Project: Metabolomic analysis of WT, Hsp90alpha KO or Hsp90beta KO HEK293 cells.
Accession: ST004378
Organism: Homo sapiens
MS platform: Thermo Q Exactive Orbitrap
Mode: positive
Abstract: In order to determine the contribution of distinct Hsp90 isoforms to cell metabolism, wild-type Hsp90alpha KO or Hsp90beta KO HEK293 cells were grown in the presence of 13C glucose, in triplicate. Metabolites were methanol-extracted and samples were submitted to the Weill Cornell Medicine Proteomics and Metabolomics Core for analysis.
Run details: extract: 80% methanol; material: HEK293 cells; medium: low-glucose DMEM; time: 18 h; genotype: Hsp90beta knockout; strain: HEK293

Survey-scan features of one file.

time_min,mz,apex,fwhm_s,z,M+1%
19.63,196.155,2.4e5,11,-,-
19.63,177.113,2.3e5,11,-,-
19.63,206.140,2.1e5,11,-,-
19.63,86.096,2.1e5,15,-,-
19.63,181.145,1.6e5,10,-,-
19.63,214.987,1.5e5,11,-,-
19.63,131.118,1.5e5,13,-,-
19.63,141.113,1.4e5,11,-,-
19.63,124.094,1.4e5,10,-,-
19.63,208.155,1.4e5,10,-,-
19.63,71.060,1.1e5,11,-,-
19.63,124.095,1.1e5,8,-,-
19.63,146.092,1.1e5,11,-,-
19.63,159.113,1.1e5,13,-,-
19.63,188.092,1.0e5,13,-,-
19.63,191.129,1.0e5,10,-,-
19.63,163.018,1.0e5,28,-,-
19.63,104.034,9.7e4,12,-,-
19.63,172.108,8.9e4,11,-,-
19.63,99.068,8.6e4,10,-,-
19.63,158.129,8.3e4,10,-,-
19.63,152.105,8.0e4,10,-,-
19.63,160.108,7.8e4,8,-,-
19.63,221.151,7.8e4,8,-,-
19.63,210.171,7.8e4,10,-,-
19.63,151.050,7.7e4,12,-,-
19.63,117.102,7.6e4,11,-,-
19.63,217.119,7.4e4,11,-,-
19.63,96.044,7.1e4,15,-,-
19.63,170.129,6.9e4,8,-,-
19.63,123.091,6.8e4,10,-,-
19.63,173.103,6.7e4,11,-,-
19.63,108.081,6.1e4,23,-,-
19.63,157.975,5.9e4,12,-,-
19.63,158.056,5.7e4,12,-,-
19.63,86.071,5.7e4,10,-,-
19.63,143.070,5.6e4,12,-,-
19.63,201.087,5.5e4,13,-,-
19.63,162.102,5.4e4,7,-,-
19.63,414.883,5.2e4,16,-,-
